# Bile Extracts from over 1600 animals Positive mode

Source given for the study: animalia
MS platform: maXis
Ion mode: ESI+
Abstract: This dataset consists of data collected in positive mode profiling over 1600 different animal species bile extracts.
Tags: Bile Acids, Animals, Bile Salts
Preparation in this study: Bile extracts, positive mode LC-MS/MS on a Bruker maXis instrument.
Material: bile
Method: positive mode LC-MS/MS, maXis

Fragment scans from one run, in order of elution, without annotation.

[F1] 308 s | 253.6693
[
mz[126.025]=100
mz[145.104]=23
mz[107.089]=20
mz[159.120]=19
mz[173.132]=15
mz[109.105]=14
mz[149.134]=14
mz[133.105]=14
mz[215.178]=14
mz[227.181]=13
mz[147.122]=13
mz[187.152]=12
mz[201.168]=12
mz[121.106]=11
mz[175.149]=11
mz[119.087]=10
mz[95.089]=10
mz[108.016]=10
mz[213.162]=9
mz[163.148]=9
mz[185.136]=9
mz[184.111]=9
mz[161.135]=9
mz[131.087]=8
mz[105.075]=8
mz[143.088]=7
mz[241.194]=7
mz[199.143]=7
mz[128.066]=6
mz[177.168]=6
mz[135.109]=6
mz[229.194]=5
mz[216.181]=5
mz[127.021]=5
mz[150.070]=5
mz[203.182]=5
]

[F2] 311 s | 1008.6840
[
mz[506.329]=100
mz[507.331]=33
mz[524.339]=12
mz[542.349]=11
mz[508.329]=8
mz[525.342]=4
mz[543.352]=3
mz[381.315]=3
]

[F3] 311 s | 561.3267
[
mz[528.312]=100
mz[506.327]=55
mz[148.006]=40
mz[546.319]=34
mz[507.329]=18
mz[544.274]=18
mz[529.316]=16
mz[381.310]=14
mz[504.310]=13
mz[505.319]=12
mz[508.322]=6
mz[250.110]=6
mz[215.179]=5
mz[379.295]=5
mz[545.287]=5
mz[126.024]=4
mz[161.135]=4
mz[547.324]=4
mz[175.150]=4
mz[418.202]=4
mz[257.224]=3
mz[380.304]=3
mz[201.165]=3
mz[241.194]=3
mz[229.194]=3
mz[372.224]=3
mz[344.191]=3
mz[253.196]=3
mz[424.240]=3
mz[255.210]=3
mz[507.244]=2
mz[370.205]=2
mz[522.329]=2
mz[396.222]=2
mz[382.284]=2
mz[213.169]=2
]

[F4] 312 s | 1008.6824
[
mz[506.329]=100
mz[507.332]=34
mz[542.350]=10
mz[524.339]=10
mz[508.330]=9
mz[525.343]=3
mz[381.312]=3
mz[543.354]=3
]

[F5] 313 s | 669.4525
[
mz[669.451]=100
mz[651.441]=71
mz[146.120]=50
mz[652.444]=26
mz[506.330]=18
mz[544.437]=11
mz[653.449]=10
mz[526.418]=8
mz[381.316]=7
mz[146.087]=6
mz[504.311]=5
mz[507.325]=5
mz[147.123]=4
mz[543.462]=4
mz[545.441]=4
mz[396.215]=3
mz[399.323]=2
mz[652.313]=2
mz[508.332]=2
mz[161.135]=2
mz[287.208]=2
mz[371.319]=2
mz[381.245]=2
mz[126.023]=2
mz[173.132]=2
mz[175.147]=2
mz[201.161]=2
mz[163.142]=2
mz[527.430]=2
mz[243.213]=2
mz[353.277]=2
mz[255.167]=2
mz[379.286]=2
mz[506.245]=2
mz[363.309]=2
mz[149.132]=2
]

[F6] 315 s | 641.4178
[
mz[118.090]=100
mz[641.416]=17
mz[623.404]=12
mz[119.090]=4
mz[624.385]=4
mz[381.328]=3
mz[506.319]=3
mz[622.345]=2
mz[118.018]=2
mz[580.290]=2
mz[581.300]=2
mz[625.404]=2
mz[145.106]=2
mz[162.071]=2
mz[379.297]=2
mz[200.117]=2
mz[273.138]=2
mz[126.022]=2
]

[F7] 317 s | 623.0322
[
mz[540.006]=100
mz[623.032]=93
mz[477.990]=41
mz[558.017]=33
mz[393.971]=26
mz[475.993]=26
mz[455.988]=17
mz[413.977]=16
mz[415.973]=15
mz[541.008]=13
mz[331.954]=13
mz[289.945]=8
mz[351.960]=8
mz[457.985]=6
mz[353.955]=6
mz[395.965]=5
mz[559.023]=5
mz[333.951]=5
mz[290.930]=5
mz[352.946]=5
mz[373.965]=5
mz[287.946]=4
mz[291.938]=4
mz[478.987]=4
mz[311.947]=4
mz[269.940]=4
mz[125.995]=4
mz[329.956]=4
mz[411.982]=4
mz[245.938]=3
mz[292.924]=3
mz[274.933]=3
]

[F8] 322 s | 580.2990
[
mz[580.296]=100
mz[544.282]=12
mz[562.283]=11
mz[563.283]=5
mz[545.282]=4
mz[148.010]=3
mz[526.292]=2
mz[184.076]=2
mz[564.303]=1
mz[546.289]=1
mz[147.990]=1
mz[560.268]=1
mz[578.284]=1
mz[546.271]=1
mz[157.092]=1
mz[545.239]=1
mz[210.131]=1
mz[527.304]=1
mz[239.129]=1
mz[563.197]=1
mz[578.340]=1
mz[425.285]=1
mz[115.043]=1
mz[183.096]=1
mz[186.133]=1
mz[195.144]=1
mz[350.145]=1
mz[506.319]=1
mz[550.236]=1
mz[361.259]=1
mz[312.262]=1
mz[360.133]=1
mz[381.314]=1
mz[392.705]=1
mz[269.087]=1
mz[119.088]=1
]

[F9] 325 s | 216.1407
[
mz[198.130]=100
mz[168.082]=34
mz[199.132]=18
mz[182.094]=14
mz[156.080]=11
mz[183.102]=7
mz[170.099]=6
mz[167.076]=4
mz[169.092]=3
mz[158.093]=3
mz[184.115]=2
mz[156.048]=2
]

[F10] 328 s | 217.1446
[
mz[198.129]=100
mz[168.083]=37
mz[199.131]=17
mz[156.083]=15
mz[183.106]=10
mz[182.101]=9
mz[169.086]=6
mz[157.086]=4
mz[170.098]=3
]

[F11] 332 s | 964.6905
[
mz[506.328]=100
mz[507.332]=33
mz[508.329]=10
mz[524.337]=10
mz[542.349]=9
mz[543.353]=3
mz[525.344]=3
mz[381.312]=3
mz[509.332]=2
]

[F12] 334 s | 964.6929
[
mz[506.328]=100
mz[507.330]=30
mz[524.341]=10
mz[508.331]=9
mz[542.351]=8
mz[381.314]=4
mz[525.342]=3
mz[543.351]=3
]

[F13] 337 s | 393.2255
[
mz[393.224]=100
mz[239.116]=13
mz[102.097]=11
mz[121.104]=9
mz[105.076]=8
mz[361.194]=8
mz[123.083]=8
mz[104.111]=7
mz[302.179]=7
mz[272.132]=7
mz[191.108]=7
mz[391.211]=7
mz[237.150]=7
mz[391.309]=6
mz[201.163]=6
mz[173.058]=6
mz[179.110]=6
mz[310.141]=6
mz[123.065]=6
mz[95.096]=6
mz[187.125]=5
mz[152.066]=5
mz[160.122]=5
mz[179.088]=5
mz[167.080]=5
mz[149.060]=5
mz[362.192]=5
mz[238.116]=5
mz[117.076]=5
mz[189.144]=5
mz[165.038]=5
mz[228.105]=5
mz[214.048]=5
mz[227.178]=5
mz[112.048]=4
mz[133.098]=4
]

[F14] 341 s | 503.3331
[
mz[503.333]=100
mz[201.167]=14
mz[215.181]=10
mz[175.151]=9
mz[381.309]=9
mz[161.135]=8
mz[189.166]=7
mz[126.025]=6
mz[159.121]=6
mz[147.121]=6
mz[243.211]=5
mz[250.109]=5
mz[500.305]=5
mz[135.120]=5
mz[187.152]=4
mz[203.182]=4
mz[133.104]=4
mz[149.136]=4
mz[257.229]=4
mz[217.163]=4
mz[107.090]=4
mz[219.176]=3
mz[205.162]=3
mz[344.184]=3
mz[163.151]=3
mz[119.087]=3
mz[145.103]=3
mz[121.102]=3
mz[199.149]=3
mz[229.195]=3
mz[330.171]=3
mz[213.164]=3
mz[255.217]=3
mz[173.134]=3
mz[356.191]=3
mz[342.172]=2
]

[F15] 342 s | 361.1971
[
mz[305.245]=100
mz[361.196]=42
mz[133.102]=10
mz[135.121]=9
mz[121.104]=8
mz[109.107]=8
mz[105.073]=7
mz[149.140]=7
mz[95.088]=7
mz[359.182]=6
mz[129.058]=6
mz[199.133]=6
mz[107.089]=6
mz[163.156]=4
mz[155.088]=4
mz[235.173]=4
mz[151.115]=4
mz[119.082]=4
mz[332.264]=4
mz[123.089]=4
mz[157.097]=4
mz[163.111]=4
mz[193.126]=4
mz[95.061]=3
mz[187.115]=3
mz[161.139]=3
mz[275.208]=3
mz[133.067]=3
mz[147.119]=3
mz[195.114]=3
mz[225.132]=3
mz[145.102]=3
mz[151.096]=3
mz[97.072]=3
mz[203.145]=3
mz[345.210]=3
]

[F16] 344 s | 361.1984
[
mz[305.245]=100
mz[361.196]=24
mz[95.089]=15
mz[159.123]=14
mz[121.105]=11
mz[109.101]=9
mz[147.120]=9
mz[107.088]=8
mz[105.075]=8
mz[117.075]=7
mz[161.098]=7
mz[147.074]=6
mz[359.143]=6
mz[129.070]=6
mz[173.128]=5
mz[205.052]=5
mz[145.109]=5
mz[151.071]=5
mz[277.176]=5
mz[359.188]=5
mz[149.136]=5
mz[198.131]=5
mz[123.085]=5
mz[209.157]=5
mz[193.114]=5
mz[251.118]=5
mz[107.051]=5
mz[123.122]=5
mz[135.122]=4
mz[133.105]=4
mz[177.133]=4
mz[332.265]=4
mz[213.120]=4
mz[304.284]=4
mz[187.113]=4
mz[157.105]=3
]

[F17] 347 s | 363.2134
[
mz[305.244]=100
mz[363.217]=47
mz[105.071]=28
mz[109.103]=18
mz[306.248]=17
mz[107.087]=16
mz[135.119]=12
mz[237.111]=12
mz[161.100]=12
mz[117.076]=12
mz[175.114]=11
mz[361.203]=11
mz[95.088]=11
mz[99.052]=11
mz[145.106]=10
mz[187.153]=10
mz[151.080]=8
mz[203.185]=8
mz[263.202]=8
mz[119.089]=8
mz[133.102]=7
mz[131.094]=7
mz[255.141]=7
mz[149.031]=7
mz[253.105]=7
mz[221.119]=7
mz[147.114]=7
mz[189.054]=7
mz[191.075]=7
mz[107.071]=6
mz[269.157]=6
mz[109.036]=6
mz[232.093]=6
mz[121.098]=6
mz[129.074]=6
mz[195.114]=6
]

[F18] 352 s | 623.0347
[
mz[623.032]=100
mz[540.008]=100
mz[477.992]=36
mz[558.020]=35
mz[393.974]=27
mz[475.989]=26
mz[455.988]=19
mz[413.976]=15
mz[415.970]=14
mz[289.946]=10
mz[331.955]=10
mz[541.012]=9
mz[351.960]=8
mz[478.984]=7
mz[457.986]=7
mz[353.957]=6
mz[269.937]=6
mz[373.963]=5
mz[287.949]=5
mz[329.958]=5
mz[352.951]=5
mz[333.950]=5
mz[414.968]=5
mz[204.976]=4
mz[292.927]=4
mz[391.974]=4
mz[395.962]=4
mz[559.016]=4
mz[247.933]=4
mz[416.962]=4
mz[290.926]=4
mz[248.984]=4
mz[394.979]=4
]

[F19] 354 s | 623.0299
[
mz[540.006]=100
mz[623.032]=86
mz[477.989]=36
mz[558.014]=33
mz[475.994]=24
mz[393.971]=21
mz[415.969]=17
mz[413.978]=17
mz[455.987]=16
mz[541.005]=12
mz[331.953]=11
mz[351.960]=10
mz[289.945]=9
mz[457.982]=7
mz[287.948]=6
mz[478.993]=6
mz[559.025]=6
mz[329.962]=5
mz[353.955]=5
mz[290.929]=5
mz[373.966]=5
mz[125.992]=5
mz[269.935]=5
mz[311.949]=4
mz[291.939]=4
mz[352.944]=4
mz[333.945]=4
mz[395.965]=4
mz[292.928]=4
mz[391.971]=3
mz[267.938]=3
mz[245.938]=3
mz[309.951]=3
mz[416.956]=3
mz[247.936]=3
]

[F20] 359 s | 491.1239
[
mz[363.213]=100
mz[491.122]=65
mz[235.127]=30
mz[184.075]=22
mz[195.009]=22
mz[363.169]=22
mz[364.218]=17
mz[193.126]=15
mz[237.150]=14
mz[145.099]=12
mz[123.121]=12
mz[105.074]=11
mz[321.168]=11
mz[397.310]=11
mz[147.123]=11
mz[279.154]=11
mz[489.266]=10
mz[221.122]=9
mz[153.095]=9
mz[398.341]=9
mz[111.079]=8
mz[263.110]=8
mz[173.139]=8
mz[195.119]=8
mz[200.154]=8
mz[161.129]=8
mz[179.144]=8
mz[265.138]=8
mz[210.103]=8
mz[236.136]=8
mz[219.110]=8
mz[399.273]=8
mz[171.082]=7
mz[194.121]=7
mz[229.129]=7
mz[347.196]=7
]

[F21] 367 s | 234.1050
[
mz[198.128]=100
mz[168.084]=22
mz[199.133]=15
mz[234.105]=15
mz[156.082]=8
mz[170.100]=7
mz[182.097]=5
mz[183.108]=5
mz[169.089]=4
mz[184.115]=3
mz[199.104]=2
]

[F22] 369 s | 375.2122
[
mz[375.214]=100
mz[373.195]=16
mz[347.221]=16
mz[373.173]=14
mz[195.114]=13
mz[145.108]=9
mz[95.087]=9
mz[343.196]=9
mz[207.139]=9
mz[184.077]=8
mz[273.182]=8
mz[97.104]=8
mz[235.135]=8
mz[282.287]=7
mz[137.092]=7
mz[107.092]=7
mz[197.088]=7
mz[187.078]=7
mz[133.106]=7
mz[157.109]=7
mz[149.056]=6
mz[102.052]=6
mz[139.107]=6
mz[246.993]=6
mz[251.186]=6
mz[315.192]=6
mz[106.077]=6
mz[122.107]=6
mz[160.008]=6
mz[265.196]=6
mz[138.097]=6
mz[175.081]=6
mz[121.101]=6
mz[138.131]=6
mz[175.146]=6
mz[193.118]=6
]

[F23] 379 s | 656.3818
[
mz[506.329]=100
mz[381.314]=36
mz[507.330]=33
mz[126.024]=17
mz[215.180]=13
mz[250.110]=10
mz[382.315]=10
mz[201.165]=10
mz[508.325]=9
mz[396.215]=8
mz[377.227]=8
mz[229.196]=8
mz[370.203]=7
mz[175.148]=7
mz[243.211]=7
mz[424.255]=7
mz[161.137]=7
mz[257.228]=6
mz[255.207]=6
mz[163.153]=6
mz[149.132]=6
mz[147.119]=6
mz[344.189]=6
mz[271.207]=5
mz[135.119]=5
mz[115.043]=5
mz[363.305]=5
mz[358.205]=5
mz[410.236]=4
mz[356.190]=4
mz[398.232]=4
mz[159.121]=4
mz[264.126]=4
mz[222.077]=4
mz[217.193]=4
mz[173.131]=4
]

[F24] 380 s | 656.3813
[
mz[506.326]=100
mz[381.314]=44
mz[507.332]=31
mz[377.227]=19
mz[215.181]=19
mz[126.025]=15
mz[382.318]=13
mz[250.107]=12
mz[229.193]=11
mz[243.211]=10
mz[201.165]=10
mz[147.120]=9
mz[135.120]=8
mz[149.135]=8
mz[508.333]=8
mz[370.204]=7
mz[161.132]=7
mz[257.227]=7
mz[396.215]=7
mz[410.233]=6
mz[159.118]=6
mz[424.252]=6
mz[398.238]=6
mz[107.091]=6
mz[216.183]=6
mz[189.166]=6
mz[330.174]=6
mz[384.221]=5
mz[173.136]=5
mz[271.203]=5
mz[227.178]=5
mz[344.189]=5
mz[175.150]=5
mz[203.181]=5
mz[379.253]=5
mz[363.307]=5
]

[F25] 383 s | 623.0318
[
mz[540.008]=100
mz[623.032]=97
mz[477.990]=40
mz[558.021]=40
mz[393.970]=26
mz[347.218]=24
mz[475.992]=22
mz[455.983]=20
mz[413.979]=15
mz[541.005]=14
mz[331.951]=14
mz[415.970]=13
mz[351.953]=6
mz[204.976]=6
mz[478.983]=6
mz[290.926]=6
mz[539.894]=6
mz[269.937]=6
mz[311.949]=6
mz[457.960]=5
mz[333.952]=5
mz[289.943]=5
mz[457.994]=5
mz[373.965]=5
mz[291.943]=5
mz[353.955]=5
mz[559.030]=4
mz[391.973]=4
mz[329.962]=4
mz[125.995]=4
mz[184.074]=4
mz[245.939]=4
mz[395.963]=4
mz[287.953]=4
]

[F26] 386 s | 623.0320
[
mz[623.031]=100
mz[540.005]=99
mz[477.991]=41
mz[558.019]=32
mz[475.992]=23
mz[455.983]=20
mz[393.970]=20
mz[413.973]=14
mz[415.974]=14
mz[541.008]=13
mz[347.218]=12
mz[331.953]=11
mz[351.962]=10
mz[353.952]=7
mz[559.014]=6
mz[457.982]=6
mz[125.995]=6
mz[289.943]=5
mz[539.906]=5
mz[329.955]=5
mz[269.939]=5
mz[478.986]=5
mz[267.943]=5
mz[373.955]=4
mz[352.939]=4
mz[349.966]=4
mz[204.979]=4
mz[395.972]=4
mz[311.948]=4
mz[291.947]=4
mz[411.977]=4
mz[414.967]=4
mz[184.076]=3
mz[290.922]=3
mz[287.944]=3
mz[602.035]=3
]

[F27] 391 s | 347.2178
[
mz[347.217]=100
mz[135.088]=3
mz[105.072]=2
mz[237.103]=2
mz[95.091]=2
mz[215.177]=2
mz[219.145]=2
mz[157.106]=2
mz[197.131]=2
mz[133.099]=2
mz[143.085]=2
mz[133.075]=2
mz[205.091]=1
mz[163.110]=1
mz[316.187]=1
mz[119.078]=1
mz[183.121]=1
mz[173.125]=1
mz[177.169]=1
mz[129.075]=1
mz[147.029]=1
mz[219.185]=1
mz[195.098]=1
mz[213.124]=1
mz[148.093]=1
mz[277.216]=1
mz[162.073]=1
mz[165.172]=1
mz[275.162]=1
mz[164.083]=1
mz[130.083]=1
mz[301.134]=1
mz[318.181]=1
mz[160.118]=1
mz[192.068]=1
mz[181.095]=1
]

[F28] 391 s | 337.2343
[
mz[184.077]=100
mz[198.093]=84
mz[213.116]=33
mz[180.083]=28
mz[337.233]=28
mz[185.121]=17
mz[184.113]=14
mz[185.087]=14
mz[167.074]=14
mz[156.084]=13
mz[157.092]=10
mz[189.082]=6
mz[194.099]=5
mz[212.105]=4
mz[196.110]=3
mz[307.192]=3
mz[161.048]=2
]

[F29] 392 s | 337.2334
[
mz[184.077]=100
mz[198.093]=89
mz[213.117]=44
mz[337.234]=39
mz[180.083]=29
mz[185.122]=20
mz[157.092]=17
mz[184.113]=14
mz[156.082]=11
mz[167.073]=11
mz[185.084]=11
mz[189.082]=6
mz[194.100]=5
mz[163.082]=4
mz[212.098]=4
mz[307.197]=3
mz[183.071]=3
mz[105.075]=3
mz[133.105]=2
mz[279.196]=2
mz[199.097]=2
mz[195.099]=2
mz[133.066]=2
]

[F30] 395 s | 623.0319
[
mz[540.006]=100
mz[623.034]=84
mz[477.988]=39
mz[558.017]=33
mz[393.970]=26
mz[455.990]=24
mz[475.990]=24
mz[415.971]=17
mz[413.975]=14
mz[331.955]=13
mz[541.007]=12
mz[343.187]=11
mz[289.943]=9
mz[351.962]=8
mz[457.984]=8
mz[478.991]=6
mz[395.969]=6
mz[333.943]=5
mz[247.932]=5
mz[353.956]=4
mz[329.956]=4
mz[291.939]=4
mz[309.948]=4
mz[287.945]=4
mz[349.970]=4
mz[414.959]=4
mz[290.927]=4
mz[373.965]=3
mz[274.930]=3
mz[416.963]=3
mz[269.941]=3
mz[602.020]=3
mz[371.959]=3
mz[186.968]=3
mz[456.994]=3
]

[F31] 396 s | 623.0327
[
mz[623.032]=100
mz[540.007]=99
mz[477.986]=41
mz[558.018]=31
mz[475.997]=25
mz[393.968]=24
mz[455.987]=20
mz[415.970]=18
mz[331.956]=16
mz[541.010]=14
mz[413.978]=14
mz[457.983]=8
mz[289.942]=8
mz[269.937]=6
mz[291.942]=6
mz[351.963]=6
mz[353.955]=6
mz[287.948]=6
mz[329.958]=5
mz[478.982]=5
mz[559.019]=5
mz[343.185]=5
mz[395.969]=5
mz[274.936]=5
mz[373.960]=5
mz[349.963]=4
mz[414.955]=4
mz[290.926]=4
mz[309.958]=4
mz[621.335]=4
mz[371.968]=4
mz[184.078]=4
mz[416.962]=4
]

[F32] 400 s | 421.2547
[
mz[421.257]=100
mz[389.233]=10
mz[419.247]=10
mz[161.099]=9
mz[391.246]=8
mz[193.058]=8
mz[390.233]=7
mz[121.104]=7
mz[184.071]=6
mz[155.090]=6
mz[305.167]=6
mz[185.133]=6
mz[419.299]=6
mz[109.073]=5
mz[143.084]=5
mz[133.107]=5
mz[105.071]=5
mz[313.214]=5
mz[392.242]=5
mz[198.103]=5
mz[227.167]=4
mz[358.209]=4
mz[129.075]=4
mz[147.115]=4
mz[187.072]=4
mz[151.118]=4
mz[248.143]=4
mz[333.184]=4
mz[213.162]=4
mz[307.136]=4
mz[145.059]=4
mz[318.219]=4
mz[359.219]=4
mz[303.184]=3
mz[148.111]=3
mz[145.103]=3
]

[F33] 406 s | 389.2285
[
mz[389.227]=100
mz[149.028]=7
mz[356.204]=6
mz[357.172]=4
mz[359.210]=4
mz[147.115]=4
mz[387.210]=4
mz[207.121]=4
mz[387.248]=4
mz[187.075]=4
mz[185.135]=3
mz[139.081]=3
mz[194.120]=3
mz[119.089]=3
mz[193.104]=3
mz[355.168]=3
mz[180.113]=3
mz[356.172]=3
mz[357.216]=3
mz[147.136]=3
mz[109.111]=3
mz[221.116]=3
mz[159.120]=3
mz[107.084]=2
mz[121.104]=2
mz[123.119]=2
mz[232.142]=2
mz[351.245]=2
mz[164.110]=2
mz[369.294]=2
mz[222.134]=2
mz[253.219]=2
mz[296.170]=2
mz[327.288]=2
mz[328.273]=2
mz[132.084]=2
]

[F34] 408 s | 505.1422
[
mz[377.230]=100
mz[505.143]=71
mz[347.215]=36
mz[153.093]=29
mz[503.281]=25
mz[345.203]=21
mz[209.119]=20
mz[135.125]=19
mz[378.245]=18
mz[215.175]=17
mz[378.223]=16
mz[189.113]=15
mz[379.211]=15
mz[201.159]=13
mz[157.102]=12
mz[179.104]=12
mz[265.133]=12
mz[187.123]=11
mz[105.076]=11
mz[175.146]=10
mz[173.140]=10
mz[107.090]=10
mz[126.026]=10
mz[365.173]=10
mz[243.215]=10
mz[159.123]=10
mz[155.092]=10
mz[185.122]=10
mz[503.238]=10
mz[95.090]=9
mz[245.194]=9
mz[185.094]=9
mz[381.308]=9
mz[97.108]=9
mz[473.268]=9
mz[121.105]=9
]

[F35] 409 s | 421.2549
[
mz[421.253]=100
mz[419.339]=38
mz[419.284]=16
mz[391.258]=12
mz[419.232]=9
mz[187.156]=9
mz[117.065]=9
mz[419.199]=9
mz[389.217]=8
mz[387.277]=8
mz[147.109]=8
mz[161.123]=7
mz[213.161]=7
mz[105.074]=6
mz[245.194]=6
mz[228.188]=6
mz[392.249]=6
mz[126.024]=6
mz[327.211]=6
mz[389.194]=6
mz[201.124]=6
mz[169.106]=6
mz[107.088]=6
mz[96.097]=6
mz[377.252]=5
mz[184.121]=5
mz[193.106]=5
mz[239.174]=5
mz[111.053]=5
mz[240.110]=5
mz[158.110]=5
mz[189.128]=5
mz[359.223]=5
mz[95.035]=5
mz[321.127]=5
mz[191.102]=5
]

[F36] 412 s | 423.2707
[
mz[423.270]=100
mz[239.125]=16
mz[421.259]=15
mz[393.247]=7
mz[349.217]=6
mz[205.123]=6
mz[349.238]=5
mz[109.107]=5
mz[175.152]=5
mz[105.073]=4
mz[394.265]=4
mz[391.243]=4
mz[393.197]=4
mz[247.132]=3
mz[193.108]=3
mz[133.105]=3
mz[197.125]=3
mz[209.119]=3
mz[293.137]=3
mz[277.102]=3
mz[173.130]=3
mz[350.242]=3
mz[155.015]=3
mz[98.993]=3
mz[225.130]=3
mz[184.114]=3
mz[211.149]=3
mz[160.079]=2
mz[189.129]=2
mz[182.063]=2
mz[199.096]=2
mz[359.203]=2
mz[97.107]=2
mz[156.092]=2
mz[407.273]=2
mz[195.174]=2
]

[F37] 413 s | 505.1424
[
mz[505.142]=100
mz[377.226]=63
mz[378.238]=23
mz[347.220]=21
mz[209.119]=21
mz[503.266]=14
mz[135.119]=13
mz[503.304]=12
mz[241.148]=12
mz[193.127]=11
mz[273.179]=10
mz[345.202]=10
mz[145.105]=10
mz[185.125]=9
mz[207.136]=9
mz[291.164]=9
mz[255.161]=9
mz[107.091]=9
mz[199.127]=8
mz[155.105]=8
mz[346.205]=8
mz[223.132]=8
mz[381.336]=7
mz[153.096]=7
mz[199.151]=7
mz[189.127]=7
mz[111.049]=7
mz[265.148]=6
mz[229.089]=6
mz[305.221]=6
mz[205.132]=6
mz[319.155]=6
mz[149.098]=6
mz[176.137]=6
mz[195.114]=6
mz[245.197]=6
]

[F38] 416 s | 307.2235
[
mz[107.053]=100
mz[307.224]=33
mz[163.114]=20
mz[105.074]=14
mz[161.099]=13
mz[121.069]=12
mz[149.100]=12
mz[133.103]=11
mz[143.087]=9
mz[117.072]=9
mz[107.086]=9
mz[131.089]=8
mz[133.068]=8
mz[119.087]=8
mz[135.082]=7
mz[175.117]=7
mz[108.054]=7
mz[145.106]=7
mz[177.129]=7
mz[147.083]=7
mz[185.096]=6
mz[157.105]=6
mz[129.074]=5
mz[305.197]=5
mz[203.108]=5
mz[128.064]=4
mz[135.121]=4
mz[159.083]=4
mz[151.118]=4
mz[185.135]=4
mz[175.154]=4
mz[95.054]=4
mz[147.121]=3
mz[121.104]=3
mz[150.106]=3
mz[109.100]=3
]

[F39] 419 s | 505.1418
[
mz[377.226]=100
mz[505.143]=48
mz[345.195]=31
mz[291.195]=30
mz[378.234]=27
mz[347.223]=15
mz[377.174]=14
mz[121.107]=12
mz[503.341]=12
mz[503.242]=12
mz[193.123]=10
mz[503.294]=10
mz[381.307]=10
mz[375.206]=9
mz[201.123]=8
mz[126.025]=8
mz[201.159]=8
mz[133.104]=8
mz[171.120]=7
mz[184.079]=7
mz[175.154]=7
mz[175.112]=7
mz[273.178]=7
mz[159.091]=7
mz[292.203]=6
mz[215.181]=6
mz[135.083]=6
mz[249.143]=6
mz[321.162]=6
mz[502.283]=6
mz[203.102]=6
mz[169.123]=6
mz[111.087]=6
mz[149.080]=5
mz[249.109]=5
mz[217.167]=5
]

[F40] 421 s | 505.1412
[
mz[377.228]=100
mz[505.142]=37
mz[345.203]=24
mz[378.232]=19
mz[291.196]=12
mz[141.092]=8
mz[245.194]=8
mz[346.211]=8
mz[347.219]=8
mz[503.287]=7
mz[107.089]=6
mz[503.325]=6
mz[131.087]=6
mz[109.100]=6
mz[161.134]=6
mz[145.105]=5
mz[133.108]=5
mz[379.234]=5
mz[265.142]=5
mz[241.140]=5
mz[191.109]=4
mz[273.191]=4
mz[375.205]=4
mz[227.176]=4
mz[105.071]=4
mz[197.077]=4
mz[279.163]=4
mz[177.131]=4
mz[473.249]=4
mz[138.103]=4
mz[199.141]=4
mz[309.211]=4
mz[147.120]=4
mz[173.100]=4
mz[262.152]=4
mz[175.154]=4
]
